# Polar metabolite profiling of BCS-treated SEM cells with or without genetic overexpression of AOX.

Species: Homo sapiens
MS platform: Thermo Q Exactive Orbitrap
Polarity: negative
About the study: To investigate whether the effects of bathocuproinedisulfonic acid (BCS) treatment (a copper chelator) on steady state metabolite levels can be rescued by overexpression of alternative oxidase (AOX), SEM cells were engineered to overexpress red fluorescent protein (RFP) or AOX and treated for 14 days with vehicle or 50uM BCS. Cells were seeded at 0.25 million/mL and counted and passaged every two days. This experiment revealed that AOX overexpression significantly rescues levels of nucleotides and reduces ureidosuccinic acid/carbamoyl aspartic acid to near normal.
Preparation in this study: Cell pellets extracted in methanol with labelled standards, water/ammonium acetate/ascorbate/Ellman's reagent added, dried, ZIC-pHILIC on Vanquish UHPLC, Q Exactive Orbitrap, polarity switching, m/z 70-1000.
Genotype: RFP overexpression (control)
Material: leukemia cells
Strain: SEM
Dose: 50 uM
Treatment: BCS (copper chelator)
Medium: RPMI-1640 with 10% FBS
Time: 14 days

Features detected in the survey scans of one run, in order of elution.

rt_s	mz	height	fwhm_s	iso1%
783	417.871	1.5e5	17	-
783	145.051	1.3e5	333	-
783	501.851	1.1e5	20	-
784	524.982	6.9e4	14	-
784	162.893	3.6e5	29	-
784	160.893	2.5e5	31	-
784	418.872	2.3e5	20	-
784	158.893	1.4e5	29	-
784	152.035	6.7e4	317	-
784	546.952	6.6e4	17	-
785	415.873	2.1e5	20	-
785	493.850	1.4e5	20	16
786	238.870	6.0e5	28	-
786	128.035	3.6e5	79	-
786	239.871	3.3e5	24	-
786	242.873	3.2e5	22	-
786	499.849	2.4e5	20	23
786	420.873	1.7e5	22	-
786	496.849	1.6e5	20	-
786	164.895	1.5e5	28	-
786	498.849	1.1e5	20	-
787	543.951	1.7e5	19	24
787	240.871	8.4e5	25	-
787	237.871	5.7e5	24	-
787	521.983	3.0e5	18	12
787	159.894	2.3e5	33	-
787	161.894	1.4e5	28	-
787	579.028	1.2e5	10	19
787	141.092	6.5e4	326	-
789	349.041	3.2e5	15	-
789	497.848	1.6e5	23	-
789	495.848	1.0e5	21	-
789	234.872	5.3e5	23	-
789	236.870	3.1e5	25	-
789	229.959	1.6e5	23	-
790	189.004	1.4e6	12	6
790	318.848	1.0e5	27	-
790	316.848	8.1e4	25	-
792	112.988	2.0e5	5	-
793	315.849	6.9e4	26	-
793	121.029	6.3e5	20	-
793	347.026	4.5e5	14	14
793	157.051	7.2e4	320	-
793	208.976	6.4e4	14	-
795	187.966	8.7e4	16	-
797	112.988	2.3e5	6	-
801	121.029	6.3e5	6	-
803	105.019	3.6e5	154	-
803	215.997	8.0e4	16	-
804	115.076	7.0e5	118	-
804	112.988	2.2e5	11	-
806	136.965	8.7e4	19	-
811	127.004	5.8e5	31	-
814	121.029	6.1e5	23	-
815	231.948	6.2e4	16	-
817	112.988	2.1e5	17	-
821	80.965	4.1e5	23	-
821	153.112	1.4e5	20	-
823	537.977	6.3e4	17	-
823	201.113	5.9e4	326	-
826	209.009	6.1e4	14	-
828	302.052	1.0e6	9	12
828	342.045	2.8e5	11	12
828	364.027	8.2e4	11	-
828	289.020	7.4e4	11	-
829	240.051	1.3e5	11	23
831	185.987	9.3e4	84	-
834	516.967	6.9e4	14	-
835	112.988	2.2e5	8	-
849	112.988	1.7e5	14	-
849	235.079	7.6e4	18	-
851	121.029	5.9e5	15	-
851	347.026	5.9e5	15	12
851	80.965	4.1e5	26	-
851	229.976	2.1e5	79	-
851	237.124	1.3e5	321	-
851	369.199	8.4e4	12	-
852	195.086	2.1e5	22	-
854	379.207	8.1e4	14	-
854	131.083	3.8e5	17	6
854	138.093	1.6e5	17	-
854	178.060	8.5e4	20	-
856	183.113	1.1e6	18	-
856	205.095	1.2e5	20	-
857	556.974	9.2e4	14	-
862	537.978	7.3e4	38	-
864	442.932	1.3e5	16	-
865	198.954	7.8e4	286	-
866	116.928	3.6e5	47	-
869	121.029	6.0e5	26	-
869	112.988	2.2e5	8	-
871	194.906	5.1e5	53	-
871	272.883	1.6e5	34	-
871	195.906	9.8e4	39	-
874	371.462	1.0e5	11	32
874	360.477	6.4e4	11	24
876	254.982	2.9e5	12	8
876	721.965	6.5e4	14	-
877	110.025	3.3e5	321	-
877	112.988	1.6e5	8	-
882	213.999	3.7e5	168	-
885	519.049	7.2e4	14	20
887	112.988	1.6e5	5	-
888	170.009	8.4e4	137	-
894	121.029	5.8e5	14	-
902	121.029	5.8e5	11	-
902	112.988	1.6e5	8	-
904	254.981	9.5e4	11	-
907	258.921	1.1e5	255	-
907	381.970	7.2e4	18	-
908	110.025	3.2e5	40	7
913	121.029	5.9e5	9	-
915	238.892	1.1e5	17	-
916	426.955	2.4e5	4	-
916	90.971	8.3e4	317	-
918	378.988	2.9e5	15	17
919	115.076	6.6e5	37	-
919	366.970	1.2e5	20	-
920	322.980	1.1e5	19	-
921	121.029	5.8e5	12	-
921	432.942	2.1e5	17	18
921	166.054	1.9e5	502	-
921	168.984	1.7e5	17	13
921	167.976	1.5e5	19	12
921	212.973	1.3e5	20	-
921	397.965	7.8e4	15	-
922	410.931	1.2e5	20	-
922	454.924	8.0e4	17	-
923	410.915	1.1e5	17	-
924	110.025	3.2e5	12	-
924	410.937	1.1e5	19	-
924	127.076	7.4e4	329	-
927	129.019	6.9e5	12	-
928	115.076	6.7e5	142	-
928	213.982	4.1e5	29	-
928	213.186	7.7e4	324	-
930	105.019	3.3e5	160	-
932	444.947	7.9e4	19	-
935	112.988	1.7e5	8	-
938	141.002	2.7e5	17	-
938	184.991	8.8e4	17	-
942	121.029	5.9e5	6	-
944	129.019	7.9e5	134	-
944	110.025	3.5e5	31	-
944	135.945	1.0e5	321	-
946	406.903	1.2e5	146	-
949	121.029	5.5e5	16	-
950	80.965	3.9e5	26	-
950	156.943	6.3e4	241	-
950	93.019	6.2e4	25	-
955	389.475	9.0e4	16	-
955	112.988	1.3e5	8	-
955	779.963	7.9e4	22	34
961	112.988	1.8e5	6	-
963	121.029	5.9e5	22	-
964	93.019	6.6e4	92	-
965	363.977	3.6e5	15	-
967	116.035	7.5e4	330	-
970	87.045	2.7e5	17	-
972	112.988	1.5e5	9	-
972	173.958	6.3e4	125	-
977	172.958	5.6e5	269	-
980	80.965	3.9e5	76	-
980	112.988	1.2e5	5	-
983	381.988	6.2e4	12	10
989	334.003	2.8e5	17	15
991	154.947	2.0e5	263	-
994	328.925	1.7e5	165	17
994	112.988	1.3e5	20	-
995	110.025	3.4e5	33	-
1003	425.971	1.3e5	17	-
1005	99.009	3.6e5	12	-
1005	87.045	2.7e5	76	-
1005	158.976	6.0e4	17	-
1006	401.960	1.5e5	14	-
1008	121.029	5.7e5	36	-
1008	110.025	3.5e5	16	-
1009	112.988	1.5e5	12	-
1011	232.925	1.1e5	95	-
1014	109.041	7.6e4	323	-
1022	110.025	3.4e5	9	-
1022	250.948	1.3e5	137	-
1028	121.029	5.3e5	16	-
1034	314.886	7.3e4	137	-
1037	112.988	1.2e5	8	-
1041	172.970	9.0e4	136	-
1042	80.965	3.7e5	14	-
1042	110.025	3.7e5	17	-
1050	396.960	2.5e5	28	-
1050	350.975	1.4e5	26	16
1050	303.974	8.5e4	26	-
1052	99.009	3.9e5	53	4
1052	100.040	6.9e4	323	-
1053	395.968	5.3e5	28	-
1055	254.919	7.7e4	96	-
1057	259.984	7.9e4	33	-
1058	204.913	6.8e4	95	-
1059	94.993	2.4e5	106	-
1059	154.960	6.9e4	125	-
1062	310.877	6.1e4	14	-
1062	244.906	6.9e4	36	-
1066	306.985	3.4e5	28	-
1066	364.991	6.8e4	3	-
1067	229.976	6.6e4	12	-
1067	134.046	6.9e4	324	-
1069	110.025	4.0e5	96	-
1069	99.009	3.2e5	57	-
1069	416.946	8.9e4	9	15
1069	93.019	7.7e4	29	-
1070	121.029	6.2e5	79	-
1070	80.965	4.0e5	80	-
1070	438.929	1.9e5	7	16
1070	134.985	8.0e4	6	-
1070	74.025	6.0e4	324	-
1071	260.952	1.1e5	6	-
1072	227.966	1.5e5	4	-
1072	280.948	6.8e4	4	-
1073	112.988	1.4e5	15	-
1073	122.963	1.2e5	4	-
1073	250.144	7.2e4	32	-
1075	122.963	1.1e5	4	-
1075	200.957	1.0e5	13	-
1075	123.003	8.6e4	6	-
1075	412.886	7.3e4	12	-
1075	246.930	6.6e4	10	-
1075	439.863	6.4e4	4	-
1076	162.953	2.9e5	10	-
1076	294.920	1.8e5	6	-
1076	372.894	1.6e5	26	-
1076	228.916	1.3e5	6	-
1076	139.001	8.9e4	7	-
1076	438.865	6.2e4	6	-
1077	350.870	6.3e4	7	-
1078	79.864	1.5e5	22	-
1078	163.015	1.5e5	9	-
1078	127.003	1.5e5	6	-
1078	120.972	1.0e5	58	-
1078	478.857	9.0e4	19	-
1079	180.926	7.4e5	26	-
1079	352.862	5.7e5	23	-
1079	182.923	3.0e5	15	-
1079	270.929	2.5e5	21	-
1079	288.887	2.5e5	16	-
1079	498.819	2.1e5	19	-
1079	102.990	1.5e5	9	-
1079	138.999	1.5e5	12	-
1079	271.945	1.3e5	25	-
1079	228.835	1.3e5	13	-
1079	76.199	1.1e5	7	-
1079	365.993	1.1e5	13	-
1079	232.925	8.4e4	4	-
1079	496.885	8.3e4	6	-
1079	72.534	7.5e4	6	-
1079	418.904	6.0e4	6	-
1080	286.890	7.0e5	23	-
1080	456.835	6.5e4	13	-
1080	401.370	1.3e6	21	-
1080	162.953	4.1e5	9	-
1080	124.001	3.2e5	13	-
1080	150.962	2.9e5	35	-
1080	182.989	2.9e5	37	-
1080	458.826	2.9e5	19	-
1080	140.934	2.1e5	26	-
1080	220.919	2.0e5	8	-
1080	454.351	2.0e5	19	-
1080	726.779	1.9e5	21	-
1080	979.346	1.7e5	6	-
1080	74.991	1.6e5	7	-
1080	257.922	1.5e5	6	-
1080	352.945	1.1e5	16	-
1080	82.087	8.8e4	7	-
1080	386.881	7.0e4	7	-
1080	134.046	6.6e4	6	-
1082	311.939	1.2e5	22	-
1082	294.859	6.3e4	10	-
1082	348.888	1.0e6	19	-
1082	950.692	6.8e5	18	-
1082	164.964	6.3e5	29	-
1082	176.976	2.4e5	28	-
1082	812.748	2.4e5	16	-
1082	931.194	2.3e5	16	-
1082	162.905	2.2e5	15	-
1082	246.942	2.2e5	16	-
1082	228.840	2.1e5	8	-
1082	103.413	2.0e5	9	-
1082	354.860	1.9e5	15	-
1082	394.852	1.9e5	18	-
1082	162.969	1.6e5	21	-
1082	122.961	1.4e5	7	-
1082	70.313	1.4e5	6	-
1082	667.285	1.2e5	16	-
1082	100.001	9.9e4	19	-
1082	400.655	9.6e4	8	-
1082	444.894	6.3e4	7	-
1083	442.865	6.4e5	23	-
1083	696.774	2.6e5	18	-
1083	697.109	8.5e4	11	-
1083	662.773	7.2e4	9	-
1083	509.842	5.9e4	15	-
1083	897.708	1.3e6	18	-
1083	314.900	1.3e6	20	-
1083	441.864	1.2e6	21	-
1083	613.802	1.1e6	22	41
1083	802.741	6.9e5	23	-
1083	825.230	5.8e5	13	-
1083	772.249	5.5e5	21	69
1083	983.677	5.0e5	22	-
1083	91.639	4.1e5	21	-
1083	408.884	3.7e5	13	-
1083	548.828	3.5e5	16	-
1083	878.214	3.3e5	18	-
1083	898.210	3.3e5	15	-
1083	779.763	3.3e5	16	-
1083	295.405	3.0e5	22	-
1083	803.073	2.9e5	13	-
1083	673.799	2.8e5	16	-
1083	248.895	2.6e5	22	-
1083	840.762	2.4e5	12	-
1083	134.973	2.2e5	26	-
1083	229.025	2.0e5	10	-
1083	720.769	1.8e5	18	-
1083	832.744	1.8e5	6	-
1083	284.958	1.7e5	16	-
1083	648.120	1.5e5	9	-
1083	87.974	1.4e5	12	-
1083	230.947	1.4e5	4	-
1083	699.776	1.3e5	7	-
1083	683.778	1.3e5	16	-
1083	136.040	1.3e5	9	-
1083	93.860	1.1e5	7	-
1083	401.080	1.1e5	23	-
1083	434.856	1.1e5	6	-
1083	402.372	8.5e4	16	-
1085	269.928	3.5e5	23	-
1085	654.792	2.1e5	18	-
1085	228.955	1.6e5	28	-
1085	694.761	9.4e4	9	-
1085	363.887	8.6e4	23	-
1085	540.821	7.3e4	3	-
1085	555.810	7.2e4	12	-
1085	877.713	1.3e6	19	-
1085	482.871	1.3e6	22	11
1085	202.953	1.2e6	29	-
1085	336.900	9.5e5	23	-
1085	190.955	9.5e5	28	-
1085	296.920	9.0e5	24	-
1085	164.978	8.9e5	32	-
1085	970.688	7.4e5	18	-
1085	792.246	7.3e5	12	54
1085	719.265	7.0e5	18	100
1085	246.898	6.8e5	25	-
1085	754.087	6.5e5	15	-
1085	686.281	6.0e5	18	63
1085	402.884	5.8e5	25	-
1085	277.925	5.4e5	24	-
1085	228.943	5.3e5	26	-
1085	162.967	5.0e5	29	-
1085	392.855	4.8e5	22	-
1085	484.850	4.8e5	22	-
1085	228.941	3.6e5	23	-
1085	560.818	3.4e5	12	-
1085	932.698	2.7e5	16	-
1085	79.865	2.7e5	18	-
1085	343.897	2.5e5	23	-
1085	789.742	2.5e5	13	-
1085	156.955	2.2e5	23	-
1085	242.947	2.0e5	12	-
1085	860.720	1.8e5	12	-
1085	85.752	1.2e5	7	-
1085	129.030	1.1e5	6	-
1085	449.861	1.1e5	16	-
1085	76.200	1.1e5	9	-
1085	350.929	1.0e5	19	-
1085	100.219	9.9e4	23	-
1085	335.398	9.6e4	12	-
1085	83.726	9.0e4	26	-
1085	313.917	8.5e4	9	-
1085	564.792	8.5e4	21	-
1085	590.814	8.4e4	16	-
1086	522.863	6.5e5	22	-
1086	683.443	4.3e5	16	-
1086	620.815	2.1e5	16	-
1086	334.938	1.9e5	25	-
1086	294.938	1.9e5	26	-
1086	527.330	1.7e5	10	-
1086	628.830	1.5e5	16	-
1086	334.929	1.5e5	26	-
1086	440.923	1.2e5	25	-
1086	228.951	1.1e5	28	-
1086	359.891	1.0e5	6	-
1086	684.112	9.0e4	12	-
1086	440.810	8.1e4	23	-
1086	758.758	1.3e6	21	-
1086	144.975	1.2e6	26	-
1086	256.927	1.2e6	25	-
1086	82.975	9.3e5	28	-
1086	362.891	8.0e5	23	-
1086	526.828	7.7e5	18	-
1086	789.408	7.6e5	21	-
1086	860.052	6.8e5	19	-
